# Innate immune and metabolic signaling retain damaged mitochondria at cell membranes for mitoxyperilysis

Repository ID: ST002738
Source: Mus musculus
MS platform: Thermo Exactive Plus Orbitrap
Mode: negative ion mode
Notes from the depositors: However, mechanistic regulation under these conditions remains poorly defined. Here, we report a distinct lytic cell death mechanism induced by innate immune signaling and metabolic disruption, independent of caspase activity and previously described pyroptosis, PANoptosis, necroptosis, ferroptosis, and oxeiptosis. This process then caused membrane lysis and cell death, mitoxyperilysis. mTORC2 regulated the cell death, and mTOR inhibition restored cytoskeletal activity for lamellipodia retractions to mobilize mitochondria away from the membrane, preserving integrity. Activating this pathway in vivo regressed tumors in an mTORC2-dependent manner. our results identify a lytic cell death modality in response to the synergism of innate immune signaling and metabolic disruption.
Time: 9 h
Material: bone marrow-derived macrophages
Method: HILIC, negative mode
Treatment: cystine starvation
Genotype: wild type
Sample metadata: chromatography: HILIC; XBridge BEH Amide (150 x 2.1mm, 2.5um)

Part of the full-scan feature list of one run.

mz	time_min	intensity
99.0451	19.76	4.4e4
756.7627	19.80	2.1e5
258.9129	19.80	2.0e5
586.1991	19.80	2.0e5
856.3908	19.80	1.7e5
829.2736	19.80	1.7e5
91.6325	19.80	9.0e4
757.3628	19.80	8.3e4
260.9100	19.80	7.2e4
385.9555	19.80	6.9e4
342.2003	19.80	6.8e4
303.9525	19.80	6.5e4
425.0805	19.84	9.1e5
481.0000	19.84	5.3e5
646.2214	19.84	4.7e5
447.0625	19.84	4.4e5
301.1629	19.84	3.7e5
783.2480	19.84	2.9e5
628.2112	19.84	1.5e5
524.9634	19.84	1.5e5
668.2029	19.84	1.4e5
728.2255	19.84	8.7e4
785.2448	19.84	8.6e4
156.9253	19.84	6.2e4
396.1364	19.88	4.5e5
244.1413	19.88	3.7e5
478.1392	19.88	3.0e5
502.9818	19.88	2.4e5
326.1445	19.88	1.8e5
560.1430	19.88	1.7e5
504.9774	19.88	1.1e5
239.9963	19.88	1.1e5
642.1470	19.88	9.5e4
526.9592	19.88	8.9e4
383.1661	19.88	8.4e4
427.0762	19.88	7.3e4
302.1469	19.92	5.7e5
324.1287	19.92	2.0e5
406.1322	19.92	9.2e4
724.1508	19.92	6.1e4
354.0016	19.92	5.3e4
428.0680	19.96	5.7e5
510.0707	19.96	3.9e5
592.0743	19.96	1.6e5
674.0801	19.96	8.6e4
180.9569	19.96	6.0e4
149.9446	19.96	5.8e4
434.0093	19.96	5.7e4
248.9866	19.96	4.2e4
486.6934	20.00	3.1e5
651.2133	20.00	2.1e5
181.0095	20.00	1.3e5
516.7035	20.00	1.3e5
644.1910	20.00	8.5e4
809.3831	20.00	6.1e4
258.0469	20.00	5.9e4
502.1651	20.00	5.3e4
98.9739	20.00	4.3e4
480.1833	20.04	9.7e5
562.1872	20.04	2.4e5
414.2105	20.04	2.3e5
406.0861	20.04	2.0e5
204.9882	20.04	1.4e5
122.9853	20.04	1.1e5
584.1689	20.04	1.1e5
136.8632	20.04	1.0e5
267.0902	20.04	7.2e4
368.9945	20.04	6.6e4
466.0237	20.04	4.2e4
61.0176	20.08	1.1e6
355.1600	20.08	1.0e6
346.0646	20.08	2.7e5
437.1628	20.08	2.6e5
398.1304	20.08	1.7e5
590.1822	20.08	1.5e5
286.9912	20.08	1.4e5
519.1658	20.08	1.3e5
198.9179	20.08	5.5e4
756.0843	20.08	5.0e4
338.9887	20.08	4.8e4
256.9340	20.08	4.3e4
549.1795	20.12	4.2e5
274.1406	20.12	3.4e5
324.0828	20.12	2.2e5
540.1745	20.12	1.4e5
599.7047	20.12	1.2e5
221.0306	20.12	9.7e4
404.0235	20.12	6.6e4
113.0245	20.12	6.3e4
250.0461	20.12	6.2e4
378.1259	20.12	5.0e4
457.2530	20.12	4.3e4
119.0170	20.16	1.0e6
357.1891	20.16	3.2e5
265.0746	20.16	3.0e5
236.0652	20.16	2.3e5
179.0381	20.16	2.1e5
288.1311	20.16	1.3e5
141.0620	20.16	8.1e4
301.0514	20.16	6.3e4
328.1489	20.20	6.2e5
352.0061	20.20	8.1e4
410.1518	20.20	7.5e4
319.0944	20.20	6.6e4
486.2680	20.20	5.9e4
650.7214	20.20	4.3e4
828.2895	20.24	2.0e5
202.1197	20.24	1.4e5
803.2777	20.24	1.2e5
140.9733	20.24	8.2e4
506.1452	20.24	5.9e4
752.7551	20.24	5.6e4
428.2260	20.24	5.4e4
562.2224	20.24	4.4e4
120.0166	20.24	4.2e4
458.2367	20.28	1.1e6
89.0243	20.28	7.6e5
342.1394	20.28	5.4e5
782.2639	20.28	4.5e5
99.0064	20.28	2.7e5
171.0276	20.28	2.4e5
134.8662	20.28	2.3e5
118.0510	20.28	1.6e5
347.0590	20.28	1.5e5
229.0116	20.28	1.5e5
316.9788	20.28	1.4e5
308.0984	20.28	1.3e5
135.0300	20.28	1.3e5
345.0103	20.28	1.1e5
424.1424	20.28	9.9e4
559.7231	20.28	9.4e4
540.2391	20.28	7.3e4
322.0444	20.28	7.3e4
398.9818	20.28	6.9e4
312.1287	20.28	6.9e4
318.9742	20.28	6.8e4
166.0510	20.28	5.2e4
788.5480	20.28	4.7e4
131.0463	20.28	4.4e4
298.1383	20.33	7.0e5
230.1257	20.33	4.6e5
301.1628	20.33	4.3e5
125.8993	20.33	3.4e5
261.1335	20.33	8.8e4
318.0950	20.33	6.7e4
479.6856	20.37	7.3e5
296.1227	20.37	3.2e5
92.9280	20.37	3.1e5
509.6959	20.37	2.9e5
487.6648	20.37	2.1e5
274.0937	20.37	1.5e5
430.2129	20.37	5.8e4
566.6945	20.41	3.5e5
260.1612	20.41	2.3e5
94.9250	20.41	1.9e5
203.1038	20.41	1.8e5
260.1250	20.41	1.5e5
119.9470	20.41	9.2e4
250.9813	20.41	9.1e4
836.9575	20.41	6.4e4
145.0620	20.41	5.0e4
530.1721	20.45	8.3e5
539.2828	20.45	1.6e5
557.1787	20.45	1.4e5
607.7020	20.45	7.5e4
605.1938	20.49	1.2e6
531.6907	20.49	7.3e5
299.0061	20.49	1.9e5
196.9943	20.49	1.7e5
856.5019	20.49	1.7e5
503.1614	20.49	1.6e5
706.2437	20.49	1.2e5
587.1831	20.49	1.1e5
192.9586	20.49	1.0e5
487.1727	20.49	9.7e4
545.1714	20.49	9.1e4
217.9890	20.49	8.2e4
687.1995	20.49	8.2e4
545.2682	20.49	8.1e4
561.7025	20.49	7.1e4
769.2404	20.49	4.6e4
271.9982	20.53	1.8e5
280.0354	20.53	1.3e5
766.2661	20.53	1.2e5
560.6945	20.53	1.1e5
258.1569	20.53	8.8e4
239.0165	20.53	7.6e4
854.6326	20.53	7.3e4
383.1196	20.53	6.5e4
546.6957	20.53	5.8e4
132.0302	20.53	5.1e4
174.9925	20.53	4.3e4
220.9959	20.53	4.2e4
498.6808	20.57	1.1e6
287.1473	20.57	7.3e5
270.0028	20.57	5.1e5
218.0353	20.57	1.1e5
516.6690	20.57	1.1e5
326.1446	20.57	1.0e5
422.2144	20.57	8.1e4
